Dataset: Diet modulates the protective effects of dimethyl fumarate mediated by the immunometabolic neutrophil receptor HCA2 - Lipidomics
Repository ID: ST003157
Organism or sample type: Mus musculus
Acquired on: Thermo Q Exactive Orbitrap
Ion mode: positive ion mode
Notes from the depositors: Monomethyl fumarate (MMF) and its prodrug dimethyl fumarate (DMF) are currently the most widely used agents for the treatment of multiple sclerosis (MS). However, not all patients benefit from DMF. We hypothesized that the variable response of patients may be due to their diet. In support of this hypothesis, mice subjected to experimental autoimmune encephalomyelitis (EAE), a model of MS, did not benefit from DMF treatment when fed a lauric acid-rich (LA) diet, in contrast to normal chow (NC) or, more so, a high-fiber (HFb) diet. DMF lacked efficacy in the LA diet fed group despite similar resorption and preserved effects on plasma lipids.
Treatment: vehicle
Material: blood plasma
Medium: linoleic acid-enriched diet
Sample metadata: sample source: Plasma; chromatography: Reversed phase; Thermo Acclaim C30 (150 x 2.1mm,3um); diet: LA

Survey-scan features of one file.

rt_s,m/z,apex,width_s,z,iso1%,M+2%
945,756.616,8.3e5,13,1,51,-
945,648.630,6.9e5,23,1,47,-
945,972.744,6.8e5,13,1,65,-
945,811.667,6.0e5,19,1,42,-
945,615.581,5.9e5,11,1,33,-
945,643.604,4.4e5,13,-,-,-
945,762.573,4.3e5,10,-,-,-
945,806.607,4.1e5,13,-,-,-
945,946.728,3.9e5,13,1,68,-
945,917.674,3.6e5,20,1,50,-
945,704.598,2.2e5,11,1,34,-
948,832.666,1.7e6,16,1,55,-
948,656.597,1.7e6,13,1,43,-
948,834.679,1.1e6,13,-,-,-
948,992.764,8.0e5,10,1,60,17
948,616.605,7.2e5,13,1,44,-
948,1014.746,5.3e5,13,1,64,15
948,792.672,4.5e5,16,1,62,-
948,810.686,4.2e5,10,-,-,-
948,752.621,4.2e5,10,-,-,-
948,634.615,4.2e5,13,1,56,-
948,650.646,3.7e5,13,1,51,-
948,828.589,2.8e5,13,1,47,-
951,841.718,4.5e5,19,1,44,-
951,796.667,2.8e5,14,-,-,-
951,596.545,2.1e5,11,-,-,-
951,727.484,2.1e5,25,1,56,-
953,662.607,5.6e6,14,1,43,9
953,640.625,4.5e6,14,1,43,10
953,669.544,1.1e6,11,1,43,-
953,622.614,7.7e5,14,1,39,-
953,619.603,6.3e5,16,1,51,-
953,705.502,3.3e5,28,1,55,-
953,664.588,2.1e5,14,1,55,-
956,746.607,1.4e6,21,1,44,-
956,895.700,2.8e5,22,1,51,-
956,721.573,2.0e5,13,-,-,-
958,684.650,2.7e6,11,1,44,13
958,846.705,2.2e6,11,1,49,15
958,833.710,2.2e6,13,1,56,13
958,733.595,1.6e6,13,1,50,-
958,1027.630,1.4e6,18,1,53,14
958,782.607,1.2e6,13,1,52,-
958,839.637,8.7e5,14,-,-,-
958,630.580,7.9e5,17,1,43,13
958,902.700,7.7e5,15,1,64,-
958,855.694,7.1e5,13,-,-,-
958,1463.283,6.9e5,11,1,98,-
958,728.640,6.7e5,13,1,54,-
958,804.649,5.7e5,18,1,56,-
958,874.667,5.1e5,21,1,60,-
958,677.547,5.0e5,11,1,53,-
958,1669.361,4.9e5,8,1,97,63
958,808.662,4.4e5,13,-,-,-
958,764.593,4.2e5,14,1,36,-
958,1535.274,3.5e5,8,-,-,-
958,768.589,3.0e5,18,1,49,-
958,786.679,3.0e5,8,-,-,-
958,1231.591,2.9e5,21,1,56,-
958,1017.601,2.9e5,17,1,60,45
958,996.740,2.8e5,10,1,61,-
958,936.673,2.7e5,13,-,-,-
958,624.629,2.6e5,10,-,-,-
958,804.588,2.5e5,13,-,-,-
958,823.585,2.3e5,14,-,-,-
958,670.611,2.1e5,21,-,-,-
958,924.683,2.0e5,17,1,51,-
958,608.597,2.0e5,14,-,-,-
961,891.654,6.1e6,17,1,48,14
961,959.642,2.1e6,17,1,50,16
961,964.737,1.2e6,12,1,55,20
961,1095.617,9.8e5,18,1,56,17
961,1624.344,7.5e5,10,1,98,-
961,881.625,6.7e5,17,1,49,35
961,731.580,5.7e5,21,1,49,-
961,908.645,5.1e5,18,1,47,-
961,852.644,4.1e5,18,1,47,-
961,824.168,4.0e5,10,-,-,-
961,590.587,3.7e5,14,1,33,-
961,1109.633,3.7e5,18,1,59,-
961,973.657,3.6e5,23,1,63,-
961,949.613,3.6e5,18,1,47,46
961,1041.646,3.5e5,18,1,61,-
961,517.461,3.2e5,9,1,53,-
961,948.742,2.8e5,17,1,60,-
961,906.674,2.8e5,17,-,-,-
961,986.719,2.5e5,9,-,-,-
961,806.687,2.4e5,12,-,-,-
961,976.631,2.4e5,18,1,57,-
961,858.163,2.3e5,12,-,-,-
961,1602.358,2.3e5,10,1,128,-
961,771.613,2.0e5,18,1,59,-
964,830.662,1.9e6,34,1,56,-
964,1163.605,4.6e5,21,1,61,27
964,849.652,2.1e5,15,-,-,-
964,1085.588,2.1e5,18,1,75,68
966,1177.621,2.5e5,18,-,-,-
966,831.266,2.4e5,7,1,60,-
967,846.293,1.1e7,12,1,81,72
967,829.266,2.9e5,10,-,-,-
967,830.268,2.8e5,7,-,-,-
971,645.543,1.4e6,20,1,47,-
971,1621.344,3.6e5,6,1,91,-
973,618.617,6.2e6,12,1,42,10
973,671.556,2.8e6,9,1,53,-
973,737.568,2.2e6,9,1,52,-
973,810.635,1.3e6,17,1,59,-
973,876.682,1.1e6,23,1,61,-
973,600.606,9.7e5,26,-,-,-
973,888.649,8.2e5,6,-,-,-
975,798.680,1.2e7,12,1,58,17
975,852.685,5.5e6,15,1,47,-
975,830.704,5.5e6,14,1,44,16
975,784.619,4.9e6,14,1,47,-
975,668.651,4.5e6,11,1,48,-
975,1459.205,4.5e6,11,1,92,-
975,828.679,3.2e6,26,-,-,-
975,732.612,2.6e6,11,1,58,-
975,631.562,2.3e6,11,-,-,-
975,666.601,1.7e6,14,1,54,-
975,806.601,8.2e5,15,-,-,-
975,643.602,7.6e5,15,-,-,-
975,616.601,6.2e5,7,-,-,-
975,651.642,3.5e5,28,-,-,-
975,429.372,2.9e5,20,-,-,-
975,607.389,2.1e5,21,-,-,-
978,1316.055,7.4e6,14,1,89,46
978,758.603,4.7e6,14,1,47,-
978,1368.069,3.3e6,14,1,110,-
978,605.547,2.4e6,11,1,46,-
978,1284.089,1.9e6,14,1,92,43
978,325.016,1.4e6,14,2,44,-
978,640.584,1.2e6,14,1,38,-
978,1436.054,1.2e6,9,-,-,-
978,1300.289,1.1e6,14,1,89,-
978,1302.249,1.1e6,14,-,-,-
978,325.267,1.0e6,14,-,-,-
978,780.585,8.6e5,18,1,57,-
978,834.635,8.2e5,19,1,58,-
978,894.691,7.2e5,21,-,-,-
978,881.677,6.3e5,14,-,-,-
978,712.643,6.2e5,16,1,57,-
978,726.621,4.9e5,18,-,-,-
978,461.357,2.1e5,12,-,-,-
981,656.523,9.9e6,14,1,43,-
981,656.535,7.0e6,14,1,45,-
981,729.523,6.0e6,14,1,41,10
981,697.605,4.3e6,14,1,67,23
981,656.507,3.7e6,12,1,45,-
981,878.697,3.6e6,19,1,54,-
981,1299.922,2.4e6,14,3,122,-
981,439.344,2.3e6,14,-,-,-
981,1300.924,2.2e6,14,3,125,-
981,865.497,1.6e6,16,1,68,-
981,656.490,1.5e6,14,-,-,-
981,797.508,1.3e6,16,1,44,-
981,933.486,1.1e6,16,1,61,-
981,663.451,1.1e6,32,-,-,-
981,746.511,8.2e5,16,-,-,-
981,880.674,5.9e5,19,-,-,-
981,743.537,5.6e5,14,-,-,-
981,762.591,5.4e5,22,-,-,-
981,789.656,5.0e5,31,-,-,-
981,727.621,4.8e5,16,-,-,-
981,855.470,4.5e5,14,-,-,-
981,879.515,4.0e5,15,-,-,-
981,753.613,3.3e5,25,-,-,-
981,1006.536,2.9e5,14,-,-,-
984,1321.144,3.2e6,11,1,78,42
984,661.489,1.8e6,16,1,43,-
984,827.699,1.7e6,19,-,-,-
984,776.649,1.7e6,21,1,57,25
984,719.495,1.0e6,16,1,64,44
984,786.632,7.3e5,19,-,-,-
984,1001.472,5.5e5,16,-,-,-
984,882.692,4.5e5,19,-,-,-
984,998.755,3.2e5,19,-,-,-
987,465.393,6.0e6,14,1,33,-
987,493.424,4.1e6,14,1,34,-
987,1216.063,4.1e6,11,1,92,38
987,1242.078,1.3e6,18,1,81,33
987,808.620,1.1e6,11,-,-,-
987,974.748,7.0e5,8,-,-,-
987,603.531,6.9e5,28,-,-,-
987,537.522,4.6e5,14,-,-,-
987,680.653,4.1e5,11,-,-,-
987,835.667,2.9e5,11,-,-,-
987,555.533,2.5e5,11,-,-,-
990,612.607,5.0e6,11,1,50,13
990,824.646,1.3e6,27,1,53,-
990,264.268,6.7e5,11,-,-,-
990,1342.073,4.6e5,11,1,127,-
990,723.623,3.8e5,15,-,-,-
990,1022.755,3.7e5,11,1,72,-
990,836.653,3.3e5,11,-,-,-
990,755.539,3.0e5,14,1,60,-
990,798.636,2.7e5,26,-,-,-
992,1335.174,1.0e7,15,1,95,44
992,495.440,8.9e6,11,1,36,5
992,521.456,7.6e6,11,1,39,-
